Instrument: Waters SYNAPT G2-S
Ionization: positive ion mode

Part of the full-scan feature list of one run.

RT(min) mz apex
9.25 203.9315 3.4e3
9.25 365.1557 1.8e3
9.25 409.1825 1.8e3
9.25 409.2813 1.4e3
9.25 321.1305 1.3e3
9.33 548.1497 6.1e3
9.33 597.7291 5.1e3
9.33 156.0424 5.0e3
9.33 705.1306 1.7e3
9.33 483.2182 1.1e3
9.40 160.8806 2.3e3
9.46 168.0327 6.5e3
9.46 163.9780 6.3e3
9.54 667.7602 8.1e3
9.54 610.7144 7.8e3
9.54 762.6599 7.6e3
9.54 316.7853 6.6e3
9.54 765.7370 6.4e3
9.54 566.7060 6.2e3
9.54 746.6283 6.0e3
9.54 512.7383 6.0e3
9.54 468.7299 5.9e3
9.54 332.8166 4.7e3
9.54 648.6518 4.3e3
9.54 528.7697 4.1e3
9.54 151.9513 4.0e3
9.54 222.8232 2.5e3
9.54 804.5945 2.1e3
9.54 802.5951 1.7e3
9.54 224.8209 1.5e3
9.54 639.8277 9.4e2
9.60 844.6054 5.6e3
9.60 626.7465 5.3e3
9.60 192.9065 5.2e3
9.60 846.6038 5.1e3
9.60 664.6830 4.3e3
9.60 764.6594 4.3e3
9.60 430.7932 3.7e3
9.60 568.7041 3.5e3
9.60 724.7229 3.3e3
